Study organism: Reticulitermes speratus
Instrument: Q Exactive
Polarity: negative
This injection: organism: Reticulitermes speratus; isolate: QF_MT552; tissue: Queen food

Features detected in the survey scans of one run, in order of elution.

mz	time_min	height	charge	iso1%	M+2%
342.855	19.60	1.5e4	-	-	-
225.897	19.64	5.8e4	-	-	-
295.905	19.64	4.4e4	-	-	-
327.878	19.64	3.0e4	-	-	-
437.815	19.64	2.8e4	-	-	-
339.877	19.64	2.3e4	-	-	-
321.904	19.64	2.3e4	-	-	-
271.007	19.64	2.3e4	-	-	-
279.857	19.64	2.2e4	-	-	-
314.852	19.64	2.2e4	-	-	-
337.917	19.64	2.2e4	-	-	-
295.966	19.64	2.0e4	-	-	-
425.365	19.64	1.9e4	-	-	-
351.905	19.64	1.8e4	-	-	-
277.904	19.64	1.7e4	-	-	-
266.952	19.64	1.5e4	-	-	-
298.247	19.64	1.5e4	-	-	-
373.151	19.67	1.2e4	-	-	-
302.899	19.67	1.2e4	-	-	-
329.125	19.67	1.2e4	-	-	-
335.891	19.70	3.6e4	-	-	-
306.909	19.70	2.5e4	-	-	-
278.903	19.70	2.2e4	-	-	-
349.906	19.70	1.7e4	-	-	-
430.863	19.70	1.6e4	-	-	-
326.909	19.70	1.6e4	-	-	-
439.815	19.70	1.6e4	-	-	-
231.871	19.70	1.4e4	-	-	-
313.239	19.74	6.4e4	1	26	-
313.165	19.74	1.4e4	-	-	-
361.151	19.74	1.4e4	-	-	-
226.918	19.74	1.2e4	-	-	-
341.049	19.77	9.9e4	-	-	-
419.986	19.77	3.2e4	-	-	-
403.198	19.77	1.4e4	-	-	-
377.939	19.77	1.4e4	-	-	-
359.871	19.77	1.3e4	-	-	-
221.842	19.77	1.3e4	-	-	-
409.957	19.77	1.3e4	-	-	-
310.858	19.77	1.2e4	-	-	-
275.906	19.79	7.5e4	-	-	-
303.914	19.79	4.8e4	-	-	-
366.887	19.79	2.1e4	-	-	-
277.877	19.79	1.6e4	-	-	-
305.927	19.79	1.2e4	-	-	-
333.119	19.79	1.1e4	-	-	-
333.156	19.82	1.3e4	-	-	-
349.868	19.82	1.3e4	-	-	-
303.109	19.86	1.2e4	-	-	-
283.913	19.89	1.2e4	-	-	-
500.209	19.92	8.5e4	-	-	-
471.255	19.92	2.9e4	-	-	-
648.141	19.92	1.9e4	-	-	-
359.172	19.92	1.3e4	-	-	-
490.180	19.92	1.3e4	-	-	-
568.197	19.96	3.6e4	-	-	-
401.291	19.96	3.1e4	-	-	-
646.140	19.99	1.4e4	-	-	-
357.156	19.99	1.3e4	-	-	-
505.804	20.02	8.6e4	-	-	-
274.859	20.02	6.9e4	-	-	-
346.864	20.02	5.8e4	-	-	-
521.814	20.02	5.7e4	-	-	-
306.859	20.02	5.7e4	-	-	-
338.875	20.02	5.7e4	-	-	-
323.997	20.02	5.0e4	-	-	-
388.876	20.02	4.2e4	-	-	-
379.864	20.02	4.0e4	-	-	-
246.864	20.02	3.3e4	-	-	-
364.911	20.02	3.1e4	-	-	-
344.866	20.02	2.5e4	-	-	-
501.213	20.02	2.4e4	-	-	-
478.818	20.02	2.3e4	-	-	-
225.960	20.02	2.3e4	-	-	-
257.954	20.09	2.0e4	-	-	-
337.917	20.09	1.6e4	-	-	-
305.927	20.13	1.3e4	-	-	-
374.990	20.13	1.2e4	-	-	-
436.816	20.16	2.4e4	-	-	-
376.892	20.16	1.7e4	-	-	-
259.934	20.16	1.2e4	-	-	-
358.810	20.16	1.1e4	-	-	-
308.936	20.20	3.0e4	-	-	-
298.914	20.20	1.8e4	-	-	-
320.864	20.20	1.7e4	-	-	-
230.956	20.20	1.6e4	-	-	-
257.139	20.20	1.6e4	-	-	-
237.924	20.20	1.5e4	-	-	-
315.181	20.20	1.4e4	-	-	-
382.000	20.20	1.3e4	-	-	-
281.854	20.20	1.2e4	-	-	-
335.862	20.20	1.2e4	-	-	-
407.863	20.20	1.2e4	-	-	-
427.164	20.27	1.9e4	-	-	-
241.946	20.30	1.7e4	-	-	-
469.782	20.34	8.0e4	-	-	-
500.785	20.34	7.4e4	-	-	-
231.871	20.34	1.6e4	-	-	-
327.956	20.37	3.0e4	-	-	-
355.322	20.40	6.9e4	-	-	-
342.008	20.40	2.1e4	-	-	-
439.815	20.40	1.3e4	-	-	-
449.846	20.42	1.3e4	-	-	-
292.958	20.46	1.5e4	-	-	-
326.846	20.49	1.4e4	-	-	-
302.899	20.49	1.2e4	-	-	-
241.108	20.49	1.1e4	-	-	-
363.891	20.52	1.3e4	-	-	-
326.909	20.52	1.1e4	-	-	-
298.914	20.52	1.1e4	-	-	-
384.055	20.55	1.7e4	-	-	-
382.875	20.59	1.5e4	-	-	-
226.966	20.59	1.5e4	-	-	-
299.114	20.59	1.5e4	-	-	-
375.844	20.59	1.4e4	-	-	-
315.135	20.59	1.2e4	-	-	-
237.907	20.59	1.1e4	-	-	-
496.158	20.62	2.6e4	-	-	-
317.917	20.62	2.2e4	-	-	-
377.939	20.62	1.9e4	-	-	-
240.902	20.62	1.3e4	-	-	-
329.125	20.62	1.3e4	-	-	-
232.925	20.62	1.2e4	-	-	-
391.198	20.62	1.2e4	-	-	-
373.188	20.62	1.1e4	-	-	-
488.209	20.65	9.8e4	-	-	-
480.172	20.65	1.7e4	-	-	-
371.901	20.65	1.7e4	-	-	-
509.422	20.65	1.6e4	-	-	-
419.193	20.65	1.5e4	-	-	-
434.165	20.65	1.4e4	-	-	-
378.981	20.65	1.3e4	-	-	-
239.129	20.65	1.3e4	-	-	-
228.960	20.69	3.3e4	-	-	-
459.256	20.69	2.6e4	-	-	-
231.006	20.69	1.3e4	-	-	-
303.145	20.69	1.1e4	-	-	-
372.902	20.72	1.4e4	-	-	-
461.240	20.72	1.1e4	-	-	-
237.888	20.75	1.4e4	-	-	-
254.976	20.75	1.3e4	-	-	-
477.344	20.78	9.6e4	1	45	-
376.891	20.78	2.0e4	-	-	-
252.916	20.81	7.1e4	-	-	-
242.943	20.81	6.3e4	-	-	-
469.781	20.81	6.2e4	-	-	-
270.971	20.81	5.8e4	-	-	-
306.938	20.81	4.5e4	-	-	-
248.922	20.81	3.2e4	-	-	-
281.950	20.81	3.1e4	-	-	-
299.961	20.81	3.1e4	-	-	-
317.881	20.81	2.6e4	-	-	-
353.896	20.81	2.5e4	-	-	-
253.919	20.81	2.2e4	-	-	-
319.906	20.81	2.0e4	-	-	-
242.176	20.85	4.7e4	-	-	-
289.937	20.91	8.1e4	-	-	-
500.785	20.91	7.9e4	-	-	-
403.198	20.91	5.4e4	-	-	-
262.912	20.91	4.3e4	-	-	-
265.147	20.91	4.0e4	-	-	-
299.259	20.97	6.3e4	1	18	-
326.847	21.01	1.4e4	-	-	-
251.148	21.01	1.3e4	-	-	-
433.872	21.05	2.0e4	-	-	-
291.865	21.05	1.4e4	-	-	-
315.109	21.05	1.2e4	-	-	-
387.834	21.05	1.2e4	-	-	-
305.861	21.05	1.2e4	-	-	-
374.990	21.08	1.6e4	-	-	-
237.907	21.14	1.4e4	-	-	-
343.894	21.16	1.9e4	-	-	-
356.831	21.19	8.5e4	-	-	-
306.859	21.19	8.0e4	-	-	-
360.881	21.19	7.3e4	-	-	-
236.929	21.19	7.2e4	-	-	-
351.868	21.19	6.6e4	-	-	-
416.847	21.19	6.4e4	-	-	-
388.876	21.19	6.1e4	-	-	-
338.874	21.19	6.1e4	-	-	-
229.937	21.19	5.9e4	-	-	-
266.968	21.19	5.2e4	-	-	-
344.865	21.19	5.0e4	-	-	-
246.864	21.19	4.8e4	-	-	-
478.818	21.19	3.8e4	-	-	-
264.030	21.19	3.8e4	-	-	-
334.880	21.19	3.4e4	-	-	-
278.853	21.19	3.2e4	-	-	-
361.890	21.19	3.2e4	-	-	-
237.930	21.19	3.2e4	-	-	-
342.825	21.19	3.2e4	-	-	-
337.863	21.19	2.8e4	-	-	-
251.982	21.19	2.7e4	-	-	-
340.860	21.19	2.5e4	-	-	-
380.886	21.19	2.1e4	-	-	-
313.968	21.19	1.9e4	-	-	-
261.851	21.19	1.7e4	-	-	-
480.991	21.19	1.6e4	-	-	-
342.855	21.19	1.5e4	-	-	-
434.893	21.19	1.5e4	-	-	-
314.851	21.19	1.4e4	-	-	-
358.810	21.19	1.2e4	-	-	-
256.893	21.23	2.2e4	-	-	-
369.844	21.23	2.0e4	-	-	-
335.862	21.23	1.7e4	-	-	-
349.868	21.23	1.6e4	-	-	-
436.816	21.23	1.5e4	-	-	-
253.955	21.23	1.1e4	-	-	-
229.874	21.26	3.3e4	-	-	-
359.974	21.26	2.6e4	-	-	-
424.819	21.26	2.3e4	-	-	-
466.835	21.26	1.9e4	-	-	-
486.074	21.26	1.7e4	-	-	-
325.862	21.26	1.7e4	-	-	-
278.987	21.26	1.6e4	-	-	-
315.893	21.26	1.3e4	-	-	-
383.317	21.26	1.3e4	-	-	-
283.929	21.26	1.2e4	-	-	-
351.905	21.26	1.2e4	-	-	-
437.815	21.26	1.1e4	-	-	-
655.161	21.30	3.4e4	-	-	-
313.079	21.30	1.8e4	-	-	-
371.005	21.30	1.7e4	-	-	-
419.193	21.30	1.5e4	-	-	-
265.851	21.30	1.5e4	-	-	-
377.844	21.30	1.4e4	-	-	-
294.947	21.30	1.3e4	-	-	-
231.006	21.30	1.2e4	-	-	-
324.846	21.30	1.1e4	-	-	-
480.172	21.33	1.5e4	-	-	-
505.267	21.33	1.3e4	-	-	-
328.904	21.33	1.2e4	-	-	-
317.161	21.42	1.5e4	-	-	-
289.130	21.45	1.2e4	-	-	-
417.213	21.45	1.2e4	-	-	-
442.167	21.48	5.8e4	-	-	-
255.233	21.48	4.8e4	-	-	-
403.163	21.48	1.7e4	-	-	-
467.190	21.54	2.8e4	-	-	-
563.089	21.54	1.6e4	-	-	-
231.087	21.54	1.4e4	-	-	-
384.162	21.54	1.3e4	-	-	-
417.177	21.54	1.2e4	-	-	-
391.032	21.62	1.5e4	-	-	-
529.305	21.62	1.4e4	-	-	-
257.954	21.62	1.3e4	-	-	-
302.899	21.62	1.3e4	-	-	-
494.334	21.65	9.3e4	1	40	-
576.262	21.65	6.5e4	-	-	-
501.302	21.65	3.7e4	-	-	-
547.244	21.65	1.8e4	-	-	-
598.244	21.65	1.7e4	-	-	-
327.181	21.65	1.3e4	-	-	-
547.308	21.65	1.3e4	-	-	-
254.976	21.65	1.2e4	-	-	-
373.151	21.65	1.2e4	-	-	-
321.904	21.68	1.5e4	-	-	-
373.187	21.68	1.1e4	-	-	-
327.254	21.71	8.8e4	1	18	-
255.124	21.71	1.2e4	-	-	-
433.872	21.75	2.0e4	-	-	-
278.902	21.75	1.2e4	-	-	-
279.857	21.75	1.2e4	-	-	-
486.074	21.75	1.2e4	-	-	-
433.333	21.78	1.7e4	-	-	-
375.844	21.78	1.6e4	-	-	-
299.150	21.78	1.4e4	-	-	-
249.150	21.78	1.2e4	-	-	-
379.936	21.81	3.0e4	-	-	-
369.861	21.81	1.8e4	-	-	-
369.844	21.81	1.5e4	-	-	-
376.892	21.81	1.5e4	-	-	-
294.947	21.81	1.3e4	-	-	-
466.835	21.81	1.1e4	-	-	-
363.891	21.85	1.6e4	-	-	-
387.876	21.85	1.4e4	-	-	-
436.816	21.85	1.2e4	-	-	-
342.855	21.85	1.2e4	-	-	-
305.861	21.88	1.2e4	-	-	-
423.385	21.91	7.0e4	-	-	-
342.052	21.91	1.5e4	-	-	-
361.151	21.91	1.3e4	-	-	-
374.989	21.91	1.2e4	-	-	-
482.812	21.94	2.0e4	-	-	-
317.966	21.94	1.5e4	-	-	-
277.904	21.94	1.3e4	-	-	-
257.140	21.94	1.1e4	-	-	-
257.914	21.97	2.5e4	-	-	-
230.986	21.97	1.2e4	-	-	-
339.877	21.97	1.2e4	-	-	-
387.203	21.97	1.1e4	-	-	-
409.279	22.00	1.7e4	-	-	-
298.156	22.00	1.3e4	-	-	-
377.844	22.00	1.2e4	-	-	-
328.904	22.00	1.2e4	-	-	-
424.388	22.09	2.7e4	-	-	-
482.167	22.09	1.9e4	-	-	-
320.865	22.09	1.7e4	-	-	-
329.124	22.09	1.3e4	-	-	-
401.182	22.09	1.2e4	-	-	-
431.193	22.09	1.1e4	-	-	-
507.798	22.13	9.8e4	1	27	57
586.186	22.13	9.0e4	-	-	-
632.182	22.13	6.2e4	1	28	-
525.808	22.13	5.8e4	-	-	-
619.153	22.13	5.0e4	-	-	-
650.156	22.13	4.8e4	-	-	-
533.775	22.13	3.8e4	-	-	-
552.207	22.13	3.7e4	-	-	-
541.259	22.13	3.7e4	-	-	-
469.139	22.13	2.3e4	-	-	-
336.859	22.13	2.2e4	-	-	-
497.422	22.13	2.2e4	-	-	-
652.151	22.13	2.0e4	-	-	-
364.874	22.13	1.9e4	-	-	-
313.165	22.13	1.8e4	-	-	-
568.217	22.13	1.7e4	-	-	-
301.129	22.13	1.6e4	-	-	-
265.148	22.13	1.6e4	-	-	-
347.135	22.13	1.5e4	-	-	-
299.114	22.13	1.4e4	-	-	-
255.087	22.13	1.4e4	-	-	-
283.929	22.13	1.3e4	-	-	-
498.230	22.17	4.9e4	-	-	-
363.876	22.17	3.6e4	-	-	-
616.205	22.17	3.4e4	-	-	-
391.198	22.17	1.8e4	-	-	-
308.906	22.17	1.7e4	-	-	-
388.875	22.17	1.6e4	-	-	-
357.156	22.17	1.5e4	-	-	-
481.230	22.17	1.4e4	-	-	-
433.208	22.17	1.4e4	-	-	-
509.185	22.17	1.4e4	-	-	-
271.082	22.17	1.4e4	-	-	-
243.160	22.17	1.3e4	-	-	-
648.156	22.21	6.8e4	-	-	-
232.931	22.21	5.9e4	-	-	-
416.847	22.21	4.5e4	-	-	-
349.868	22.21	3.7e4	-	-	-
274.859	22.21	3.2e4	-	-	-
273.098	22.21	2.0e4	-	-	-
479.803	22.21	1.9e4	-	-	-
342.118	22.21	1.6e4	-	-	-
243.087	22.21	1.5e4	-	-	-
334.880	22.21	1.3e4	-	-	-
278.903	22.31	1.1e4	-	-	-
327.878	22.35	2.0e4	-	-	-
472.177	22.35	1.7e4	-	-	-
266.968	22.38	3.6e4	-	-	-
281.249	22.38	3.2e4	-	-	-
429.179	22.38	3.0e4	1	37	-
468.183	22.38	1.6e4	-	-	-
391.888	22.38	1.4e4	-	-	-
417.213	22.38	1.4e4	-	-	-
264.030	22.38	1.3e4	-	-	-
457.318	22.38	1.2e4	-	-	-
382.001	22.38	1.1e4	-	-	-
377.845	22.38	1.1e4	-	-	-
436.816	22.41	1.3e4	-	-	-
311.852	22.44	2.2e4	-	-	-
291.884	22.44	2.1e4	-	-	-
384.055	22.44	1.6e4	-	-	-
256.893	22.44	1.3e4	-	-	-
292.958	22.44	1.2e4	-	-	-
292.897	22.44	1.2e4	-	-	-
416.848	22.47	8.0e4	-	-	-
340.860	22.47	6.9e4	-	-	-
369.844	22.47	6.9e4	-	-	-
296.999	22.47	6.8e4	-	-	-
505.803	22.47	6.5e4	-	-	-
299.002	22.47	6.4e4	-	-	-
342.855	22.47	6.2e4	-	-	-
346.865	22.47	6.1e4	-	-	-
239.949	22.47	6.0e4	-	-	-
241.882	22.47	5.7e4	-	-	-
258.960	22.47	5.6e4	-	-	-
350.858	22.47	5.6e4	-	-	-
275.906	22.49	6.2e4	-	-	-
313.055	22.49	2.2e4	-	-	-
306.859	22.49	2.2e4	-	-	-
342.008	22.49	2.0e4	-	-	-
353.270	22.49	1.7e4	-	-	-
353.896	22.49	1.5e4	-	-	-
279.857	22.49	1.3e4	-	-	-
307.856	22.52	8.8e4	-	-	-
252.916	22.52	4.9e4	-	-	-
303.914	22.52	4.2e4	-	-	-
295.905	22.52	3.8e4	-	-	-
420.842	22.52	3.0e4	-	-	-
359.974	22.52	1.9e4	-	-	-
241.946	22.52	1.6e4	-	-	-
482.812	22.52	1.6e4	-	-	-
371.901	22.52	1.5e4	-	-	-
387.875	22.52	1.5e4	-	-	-
403.198	22.52	1.4e4	-	-	-
321.904	22.52	1.3e4	-	-	-
294.947	22.52	1.3e4	-	-	-
317.966	22.52	1.2e4	-	-	-
407.863	22.52	1.2e4	-	-	-
377.939	22.52	1.2e4	-	-	-
